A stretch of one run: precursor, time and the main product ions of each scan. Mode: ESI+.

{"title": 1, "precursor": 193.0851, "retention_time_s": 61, "peaks": [[193.0854, 100], [162.0955, 16], [181.0779, 15], [164.9849, 15], [131.9836, 13], [148.9913, 12], [150.0892, 12], [175.0995, 12], [105.0505, 11], [163.9354, 11]]}

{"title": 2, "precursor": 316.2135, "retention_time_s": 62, "peaks": [[102.0911, 100], [263.9020, 42], [272.8262, 32], [273.8973, 26], [160.0784, 26], [314.1346, 26], [182.9484, 25], [156.8956, 24], [246.9057, 24], [170.9638, 24]]}

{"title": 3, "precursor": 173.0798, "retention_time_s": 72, "peaks": [[173.0791, 100], [150.0172, 31], [122.0190, 23], [131.9312, 15], [162.0023, 14], [149.9411, 14], [86.0992, 13], [148.9806, 13], [89.9642, 12], [125.9607, 10]]}

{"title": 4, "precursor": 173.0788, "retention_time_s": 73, "peaks": [[173.0765, 100], [150.0150, 25], [84.9578, 20], [149.9383, 18], [143.9977, 16], [94.0747, 16], [125.0392, 14], [130.0702, 14], [149.9608, 12], [125.0966, 11]]}

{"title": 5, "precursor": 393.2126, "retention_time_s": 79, "peaks": [[393.2083, 100], [347.1942, 26], [179.0621, 14], [371.2120, 12], [99.1163, 11], [309.0130, 10], [385.7145, 9], [211.0397, 9], [88.0355, 9], [391.1945, 9]]}

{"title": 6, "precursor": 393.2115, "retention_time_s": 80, "peaks": [[393.2061, 100], [149.0239, 20], [367.3393, 18], [257.8850, 16], [329.1838, 15], [252.0466, 13], [329.3620, 12], [174.0001, 11], [374.2360, 11], [325.1481, 10]]}

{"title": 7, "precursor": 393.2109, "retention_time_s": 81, "peaks": [[393.2092, 100], [347.1934, 13], [198.0853, 12], [189.0139, 11], [365.2093, 10], [149.0233, 9], [116.9719, 8], [138.9857, 8], [139.9908, 8], [144.0571, 8]]}

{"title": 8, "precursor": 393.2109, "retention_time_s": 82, "peaks": [[393.2090, 100], [153.9961, 15], [331.1885, 14], [125.0088, 12], [205.0201, 11], [220.8687, 11], [348.1702, 11], [151.0256, 11], [187.0049, 11], [174.0469, 10]]}

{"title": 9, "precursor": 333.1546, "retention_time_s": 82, "peaks": [[333.1538, 100], [137.0296, 16], [310.1179, 13], [275.9181, 13], [331.2195, 13], [293.8954, 12], [305.1159, 11], [188.1099, 11], [113.0590, 11], [225.9451, 11]]}

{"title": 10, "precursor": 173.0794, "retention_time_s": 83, "peaks": [[173.0805, 100], [150.0147, 27], [130.9692, 19], [149.9396, 18], [117.0922, 11], [132.0038, 10], [138.0621, 9], [107.9519, 8], [84.9607, 8], [125.9869, 8]]}

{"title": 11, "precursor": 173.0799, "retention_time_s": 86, "peaks": [[173.0792, 100], [150.0148, 55], [122.0187, 18], [84.9574, 12], [131.9294, 12], [161.0684, 12], [107.9481, 11], [154.9628, 4]]}

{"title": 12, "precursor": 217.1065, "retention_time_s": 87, "peaks": [[217.1062, 100], [173.0802, 29], [83.0525, 23], [153.0532, 21], [177.8295, 19], [169.9449, 17], [131.0501, 17], [166.9149, 16], [173.1034, 16], [139.0768, 16]]}

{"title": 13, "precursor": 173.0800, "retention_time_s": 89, "peaks": [[173.0791, 100], [150.0136, 24], [149.9394, 21], [161.0720, 19], [130.9676, 15], [159.9725, 11], [95.0890, 10], [137.0604, 10], [155.9720, 9], [151.9377, 9]]}

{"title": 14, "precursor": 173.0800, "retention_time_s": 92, "peaks": [[173.0801, 100], [102.9687, 19], [111.0480, 19], [84.9577, 17], [125.9980, 17], [143.9958, 17], [129.9872, 17], [130.9654, 16], [138.9909, 14], [90.9028, 12]]}

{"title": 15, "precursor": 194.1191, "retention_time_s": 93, "peaks": [[194.1200, 100], [95.0844, 17], [144.9950, 17], [107.0578, 16], [147.1126, 13], [129.0585, 12], [182.9923, 12], [164.9823, 11], [170.9720, 10], [188.9233, 10]]}

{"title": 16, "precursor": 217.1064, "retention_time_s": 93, "peaks": [[217.1043, 100], [118.9716, 23], [193.9881, 15], [131.9990, 14], [100.9697, 14], [129.0506, 13], [198.1515, 12], [155.0700, 10], [137.1307, 9]]}

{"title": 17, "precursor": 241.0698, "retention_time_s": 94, "peaks": [[241.0681, 100], [181.0446, 58], [159.0638, 19], [221.1273, 12], [83.0116, 11], [195.9994, 10], [205.1219, 9], [239.0863, 9], [131.9977, 8], [211.1277, 8]]}

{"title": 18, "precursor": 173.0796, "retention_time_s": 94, "peaks": [[173.0802, 100], [131.9292, 18], [149.9427, 16], [99.0450, 15], [99.0065, 14], [114.9390, 11], [131.9512, 10], [118.9463, 10], [102.9475, 8], [150.0092, 8]]}

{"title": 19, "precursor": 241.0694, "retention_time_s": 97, "peaks": [[241.0678, 100], [181.0466, 48], [159.0663, 23], [159.0341, 9], [239.1022, 8], [163.0996, 7], [117.0589, 6], [188.9234, 6], [183.0522, 5], [203.8698, 5]]}

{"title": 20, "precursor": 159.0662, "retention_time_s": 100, "peaks": [[159.0643, 100], [153.9559, 53], [106.9926, 41], [114.9713, 35], [135.9462, 33], [125.0050, 32], [128.9512, 22], [146.9604, 21], [131.9751, 17], [97.9674, 12]]}

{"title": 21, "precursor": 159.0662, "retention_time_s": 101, "peaks": [[159.0662, 100], [135.9456, 54], [125.0031, 46], [114.9723, 39], [128.9503, 36], [146.9602, 36], [153.9562, 18], [96.9742, 14], [156.0387, 13], [98.9751, 13]]}

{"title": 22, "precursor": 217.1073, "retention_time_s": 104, "peaks": [[217.1067, 100], [111.0436, 19], [173.0861, 18], [155.0758, 10], [131.0019, 9], [120.0374, 8], [188.9754, 8], [131.9762, 8], [137.0144, 7], [146.9642, 6]]}

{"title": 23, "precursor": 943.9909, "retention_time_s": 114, "peaks": [[943.9909, 100], [923.4896, 15], [707.4593, 15], [838.0800, 15], [371.2869, 14], [544.1259, 14], [307.9915, 13], [484.7608, 13], [598.0924, 13], [775.6455, 12]]}

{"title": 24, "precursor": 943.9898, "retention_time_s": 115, "peaks": [[943.9924, 100], [739.9485, 12], [451.1376, 12], [470.8485, 9], [539.8729, 8], [354.8440, 8], [545.9632, 7], [285.1158, 7], [922.0101, 7], [185.0136, 7]]}

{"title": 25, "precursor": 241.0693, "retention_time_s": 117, "peaks": [[241.0671, 100], [181.0508, 32], [159.0641, 21], [119.0343, 10], [184.9670, 7], [156.9693, 7]]}

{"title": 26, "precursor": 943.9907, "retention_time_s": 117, "peaks": [[943.9965, 100], [601.2993, 11], [752.7157, 8], [478.9140, 7], [863.1702, 7], [657.9423, 7], [926.2125, 7], [755.2461, 6], [769.1113, 6], [885.6124, 5]]}

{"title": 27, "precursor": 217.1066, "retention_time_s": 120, "peaks": [[217.1050, 100], [151.9359, 14], [173.0779, 10], [193.0032, 8], [143.0007, 7], [111.0464, 6], [131.9789, 6], [198.1862, 6], [84.9591, 6], [171.9608, 5]]}

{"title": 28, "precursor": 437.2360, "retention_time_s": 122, "peaks": [[437.2341, 100], [252.9280, 14], [289.0450, 12], [308.1623, 11], [209.1554, 11], [331.2095, 11], [159.9664, 9], [339.2072, 9], [370.2032, 9], [173.0256, 9]]}

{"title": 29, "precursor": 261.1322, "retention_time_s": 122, "peaks": [[261.1288, 100], [236.9717, 21], [242.0996, 17], [196.9262, 15], [164.9846, 15], [197.9273, 15], [231.2491, 14], [229.1504, 13], [205.0089, 12], [149.9594, 9]]}

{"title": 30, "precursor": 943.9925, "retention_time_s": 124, "peaks": [[943.9896, 100], [309.1410, 12], [171.1248, 11], [327.7805, 8], [712.5869, 8], [509.9261, 7], [715.5255, 7], [628.9930, 7], [743.3702, 7], [748.0373, 7]]}

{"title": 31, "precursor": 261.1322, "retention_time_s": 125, "peaks": [[261.1298, 100], [170.9757, 15], [85.0242, 13], [150.9932, 13], [200.9231, 12], [167.9810, 12], [243.9059, 12], [222.9267, 11], [163.1098, 10], [236.9459, 9]]}

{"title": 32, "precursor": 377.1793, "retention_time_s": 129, "peaks": [[377.1786, 100], [335.1817, 12], [343.9465, 12], [250.0730, 10], [355.1904, 10], [323.1945, 9], [355.1525, 9], [229.9583, 8], [120.0583, 8], [215.1357, 8]]}

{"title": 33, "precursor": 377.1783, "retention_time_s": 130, "peaks": [[377.1791, 100], [355.1963, 22], [261.0146, 11], [278.9080, 8], [227.0121, 8], [196.1776, 7], [131.0863, 7], [375.1946, 7], [297.0277, 7], [320.8856, 7]]}

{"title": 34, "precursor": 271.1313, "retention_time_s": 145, "peaks": [[271.1323, 100], [251.0817, 13], [189.0443, 11], [139.0518, 11], [207.0619, 10], [205.0969, 8], [164.0351, 7], [181.0376, 7], [89.0609, 7], [101.0543, 7]]}

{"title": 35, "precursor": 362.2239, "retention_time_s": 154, "peaks": [[89.0611, 100], [133.0862, 63], [102.0688, 29], [177.1140, 22], [124.0816, 21], [87.0463, 17], [80.0548, 11], [283.1763, 9], [146.0917, 9], [155.1004, 8]]}

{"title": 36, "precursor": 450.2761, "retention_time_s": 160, "peaks": [[89.0607, 100], [133.0870, 84], [177.1138, 34], [102.0688, 25], [80.0552, 24], [193.0497, 21], [155.1013, 19], [199.1275, 16], [87.0471, 14], [166.0912, 10]]}

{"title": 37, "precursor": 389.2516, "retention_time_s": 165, "peaks": [[387.1996, 100], [389.2532, 86], [89.0597, 11], [133.0893, 11], [387.1554, 7], [177.1133, 5], [80.0548, 5], [355.1154, 4], [269.1183, 3], [271.1003, 3]]}

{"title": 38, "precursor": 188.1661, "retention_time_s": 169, "peaks": [[188.1655, 100], [171.1411, 35], [127.1103, 27], [170.1527, 10], [117.9298, 9], [87.0432, 9], [83.0878, 8], [114.9719, 7], [110.1043, 7], [117.0738, 6]]}

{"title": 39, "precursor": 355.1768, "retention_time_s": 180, "peaks": [[235.1356, 100], [353.1572, 81], [175.1111, 27], [293.1391, 20], [233.1161, 18], [177.1273, 15], [236.1379, 14], [142.0826, 13], [133.1036, 13], [91.0531, 13]]}

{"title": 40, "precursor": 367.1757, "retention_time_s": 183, "peaks": [[367.1730, 100], [307.1527, 62], [247.1281, 12], [107.0874, 9], [225.1432, 6], [308.1551, 5], [93.0722, 5], [123.0833, 5], [209.0724, 4], [116.0920, 4]]}

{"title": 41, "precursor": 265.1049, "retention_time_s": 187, "peaks": [[265.1059, 100], [161.0780, 12], [121.0693, 10], [102.0943, 8], [193.0500, 8], [150.9639, 7], [124.0860, 4]]}

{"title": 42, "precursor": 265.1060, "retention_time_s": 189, "peaks": [[265.1071, 100], [143.0962, 15], [123.0801, 12], [217.0299, 11], [86.0721, 11], [263.2373, 10], [87.0439, 9], [263.1707, 8], [193.0814, 8], [187.1123, 6]]}

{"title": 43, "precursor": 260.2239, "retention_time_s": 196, "peaks": [[198.1871, 100], [218.2110, 23], [86.0615, 17], [260.2216, 13], [156.1773, 12], [102.0677, 9], [134.1153, 9], [130.0862, 8], [199.1894, 8], [206.1569, 8]]}

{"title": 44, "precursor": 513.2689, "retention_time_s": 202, "peaks": [[513.2657, 100], [215.1289, 12], [510.2798, 11], [93.0728, 10], [225.0076, 10], [325.7220, 7], [149.1350, 7], [117.0884, 7], [310.1942, 6], [233.1047, 6]]}

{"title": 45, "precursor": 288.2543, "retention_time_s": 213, "peaks": [[288.2577, 100], [242.2415, 29], [88.0752, 12], [113.0627, 12], [130.0826, 11], [243.2545, 11], [228.0683, 10], [135.0303, 9], [286.2417, 8], [87.0443, 7]]}

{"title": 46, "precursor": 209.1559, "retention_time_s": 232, "peaks": [[209.1546, 100], [107.0883, 14], [179.1085, 13], [149.0997, 5], [83.0891, 5], [193.1221, 5], [95.0524, 4], [81.0726, 4], [194.1318, 3], [151.1102, 3]]}

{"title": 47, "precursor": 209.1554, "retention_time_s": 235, "peaks": [[164.1073, 100], [167.1079, 87], [153.0889, 67]]}

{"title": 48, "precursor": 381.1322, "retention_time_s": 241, "peaks": [[381.1293, 100], [359.2249, 49], [91.0558, 16], [341.2285, 15], [133.1074, 14], [95.0826, 8], [379.2199, 7], [241.0826, 7], [239.0778, 7], [175.1130, 7]]}

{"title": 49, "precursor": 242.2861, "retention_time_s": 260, "peaks": [[242.2831, 100], [200.1998, 17], [86.0613, 12], [85.1051, 11], [146.9686, 11], [83.0864, 7], [209.0545, 7], [226.1855, 7], [225.1348, 7]]}

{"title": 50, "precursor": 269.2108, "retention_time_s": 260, "peaks": [[269.2104, 100], [98.9855, 31], [81.0708, 11], [228.1931, 10], [100.0760, 9], [157.0686, 9], [111.1187, 8], [116.9909, 8], [191.0815, 6], [152.1569, 6]]}

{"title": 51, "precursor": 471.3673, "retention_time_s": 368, "peaks": [[471.3670, 100], [469.3146, 12]]}

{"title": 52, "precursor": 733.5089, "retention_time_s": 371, "peaks": [[733.5082, 100], [298.2831, 2], [297.2782, 2], [463.2620, 1], [299.2875, 1], [147.1215, 1], [175.1322, 1], [229.1955, 1], [555.3550, 1], [430.3677, 1]]}

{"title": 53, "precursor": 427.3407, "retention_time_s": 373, "peaks": [[427.3405, 100], [425.2882, 11]]}

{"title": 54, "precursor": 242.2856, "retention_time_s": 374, "peaks": [[242.2847, 100], [85.1009, 14]]}

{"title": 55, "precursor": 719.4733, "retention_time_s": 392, "peaks": [[719.4730, 100], [311.2970, 96], [717.4779, 87], [659.4744, 5], [407.1910, 4], [89.0603, 3], [87.0446, 3], [133.0867, 2], [184.0757, 2], [451.2152, 2]]}

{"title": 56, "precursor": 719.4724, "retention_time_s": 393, "peaks": [[719.4736, 100], [717.4764, 58], [311.2958, 35], [659.4681, 4], [133.0864, 2], [283.2698, 1], [407.1931, 1], [660.4857, 1], [264.2717, 1], [81.0719, 1]]}

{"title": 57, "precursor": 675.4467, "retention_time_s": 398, "peaks": [[675.4464, 100], [673.4493, 25], [311.2966, 14], [537.4858, 3], [615.4493, 2], [81.0698, 2], [673.3783, 1], [538.4833, 1], [115.0790, 1], [375.3292, 1]]}

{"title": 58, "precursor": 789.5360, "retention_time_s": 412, "peaks": [[789.5345, 100], [311.2957, 11], [312.3013, 4], [786.5878, 4], [87.0459, 3], [785.5488, 3], [786.5433, 2], [611.4293, 1], [787.6044, 1], [133.0892, 1]]}

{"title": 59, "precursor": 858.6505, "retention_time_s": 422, "peaks": [[439.3408, 100], [339.3268, 85], [858.6512, 35], [440.3449, 26], [340.3286, 14], [89.0616, 6], [841.6190, 6], [133.0859, 5], [177.1148, 4], [341.3359, 3]]}

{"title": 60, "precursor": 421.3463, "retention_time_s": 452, "peaks": [[98.9858, 100], [116.9941, 12], [419.3395, 11], [188.1191, 6], [227.2006, 6], [257.1982, 5], [121.0407, 4], [221.1090, 4], [132.0978, 3], [383.3696, 3]]}

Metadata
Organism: Homo sapiens
Acquired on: maXis
This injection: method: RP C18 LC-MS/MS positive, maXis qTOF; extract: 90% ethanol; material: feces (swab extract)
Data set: AMG 500 antibiotics 09222016
